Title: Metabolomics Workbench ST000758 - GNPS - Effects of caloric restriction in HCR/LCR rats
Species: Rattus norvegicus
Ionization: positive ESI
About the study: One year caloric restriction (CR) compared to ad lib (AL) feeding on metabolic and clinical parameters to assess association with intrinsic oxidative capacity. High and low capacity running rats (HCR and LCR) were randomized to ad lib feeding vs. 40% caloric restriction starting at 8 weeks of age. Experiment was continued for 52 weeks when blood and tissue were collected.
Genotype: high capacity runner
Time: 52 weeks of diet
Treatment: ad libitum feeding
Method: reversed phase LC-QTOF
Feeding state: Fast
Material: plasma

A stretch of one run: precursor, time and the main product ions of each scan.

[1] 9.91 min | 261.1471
{88.1171, 0.09}
{96.9572, 0.06}
{98.9762, 1.00}
{99.9808, 0.18}
{116.9851, 0.17}
{140.0063, 0.13}
{141.0076, 0.18}
{141.0402, 0.36}
{158.9994, 0.31}
{159.0210, 0.08}
{159.0348, 0.06}
{159.9974, 0.47}
{160.0394, 0.08}
{177.0052, 0.19}
{201.0663, 0.16}
{261.1442, 0.19}

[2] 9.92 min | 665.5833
{147.1167, 0.04}
{229.1926, 0.04}
{243.2029, 0.03}
{279.2338, 0.05}
{287.2741, 0.08}
{297.2478, 0.10}
{367.3448, 0.06}
{369.3532, 1.00}
{370.3521, 0.12}
{371.3577, 0.07}
{383.3338, 0.04}
{385.3373, 0.03}
{630.5308, 0.06}
{648.5447, 0.07}
{648.6301, 0.08}
{648.6642, 0.18}
{665.5786, 0.39}

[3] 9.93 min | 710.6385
{161.1376, 0.06}
{173.1313, 0.02}
{277.2102, 0.01}
{287.2737, 0.01}
{288.2781, 0.02}
{304.2391, 0.04}
{325.2728, 0.03}
{341.1974, 0.02}
{342.2097, 0.01}
{368.3471, 0.01}
{369.3511, 0.23}
{370.3706, 0.01}
{371.3607, 0.03}
{372.3751, 0.03}
{383.3299, 0.10}
{383.3506, 0.03}
{393.3357, 0.12}
{396.1076, 0.02}
{397.3828, 0.14}
{398.3833, 0.07}
{411.3532, 0.05}
{560.4139, 0.02}
{669.2637, 0.01}
{675.6477, 0.07}
{675.6757, 0.03}
{693.6080, 0.15}
{693.6303, 0.02}
{710.6426, 1.00}

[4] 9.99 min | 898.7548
{369.3528, 0.01}
{439.3434, 0.01}
{453.3594, 0.03}
{453.3762, 0.01}
{465.3543, 0.02}
{467.3735, 0.06}
{483.3547, 0.01}
{549.4855, 0.01}
{551.5031, 0.11}
{552.5110, 0.01}
{575.5081, 0.01}
{579.5158, 0.01}
{579.5360, 0.01}
{594.5908, 0.01}
{599.4995, 0.02}
{600.5017, 0.01}
{601.5046, 0.02}
{623.4917, 0.01}
{624.5009, 0.01}
{721.5728, 0.01}
{722.6211, 0.05}
{811.5940, 0.01}
{863.6887, 0.01}
{880.7986, 0.01}
{881.7094, 0.02}
{881.7543, 0.02}
{881.8133, 0.01}
{898.7664, 1.00}

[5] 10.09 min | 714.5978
{161.1329, 0.05}
{243.2061, 0.03}
{367.3331, 0.09}
{369.3509, 1.00}
{385.3459, 0.05}
{714.5991, 0.57}

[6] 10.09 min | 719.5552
{135.1205, 0.03}
{149.1367, 0.02}
{184.0698, 0.06}
{195.1021, 0.10}
{251.1275, 0.11}
{333.2109, 0.05}
{368.3480, 0.02}
{369.3534, 0.29}
{519.4165, 0.04}
{534.4453, 0.09}
{561.6617, 0.05}
{562.4530, 0.06}
{563.4391, 0.75}
{573.4621, 0.09}
{573.4919, 0.03}
{574.4685, 0.16}
{574.4922, 0.09}
{575.4888, 0.02}
{619.4583, 0.16}
{619.4827, 0.31}
{645.6779, 0.30}
{673.5492, 0.16}
{683.5319, 0.07}
{702.5059, 0.09}
{719.5507, 1.00}

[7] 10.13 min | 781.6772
{147.1286, 0.02}
{161.1307, 0.02}
{175.1516, 0.03}
{193.1927, 0.02}
{229.2008, 0.02}
{233.2214, 0.02}
{325.2062, 0.03}
{325.2304, 0.02}
{367.3419, 0.02}
{369.3550, 0.40}
{370.3643, 0.04}
{413.3387, 0.04}
{476.3369, 0.02}
{493.3914, 0.02}
{496.4527, 0.02}
{522.4590, 0.03}
{523.4709, 0.02}
{536.4832, 0.04}
{684.5729, 0.03}
{691.5736, 0.03}
{693.5332, 0.04}
{693.5621, 0.17}
{721.4327, 0.02}
{722.4886, 0.09}
{746.6229, 0.13}
{763.6404, 0.04}
{764.6372, 0.02}
{781.6804, 1.00}

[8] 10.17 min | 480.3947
{88.1134, 1.00}
{89.1173, 0.34}
{102.1281, 0.05}
{281.0523, 0.03}
{414.2747, 0.06}
{445.3657, 0.05}
{480.3899, 0.51}

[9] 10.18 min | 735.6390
{59.0619, 0.09}
{184.0716, 0.01}
{184.0786, 0.03}
{369.3487, 0.01}
{370.3589, 0.01}
{397.3853, 0.03}
{398.3753, 0.02}
{579.5333, 0.04}
{628.2683, 0.01}
{700.6919, 0.04}
{700.7330, 0.02}
{718.6614, 0.01}
{718.7200, 0.04}
{718.7425, 0.04}
{735.6340, 1.00}

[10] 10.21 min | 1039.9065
{184.0733, 0.12}
{601.5095, 0.01}
{783.6716, 0.04}
{797.6798, 0.01}
{851.6938, 0.01}
{852.7120, 0.01}
{877.7408, 0.01}
{878.7305, 0.01}
{902.7451, 0.01}
{957.8411, 0.01}
{979.7186, 0.02}
{986.7485, 0.04}
{1004.7622, 0.02}
{1004.8099, 0.01}
{1039.9075, 1.00}

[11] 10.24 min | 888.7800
{59.0629, 0.05}
{369.3481, 0.03}
{397.3821, 0.02}
{581.8221, 0.04}
{582.8369, 0.08}
{583.8381, 0.09}
{583.8642, 0.01}
{584.8560, 0.01}
{589.4934, 0.01}
{593.5782, 0.01}
{600.5062, 0.02}
{601.5304, 0.01}
{613.8845, 0.02}
{613.9013, 0.01}
{614.8922, 0.07}
{615.4917, 0.01}
{615.8924, 0.09}
{615.9217, 0.01}
{787.5955, 0.01}
{853.7023, 0.01}
{871.7386, 0.01}
{871.7991, 0.02}
{885.9326, 0.01}
{887.2383, 0.01}
{888.7744, 1.00}

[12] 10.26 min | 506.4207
{59.0632, 0.04}
{88.1145, 0.48}
{116.1435, 1.00}
{237.1163, 0.09}
{326.0851, 0.05}
{489.3857, 0.06}
{506.4208, 0.48}
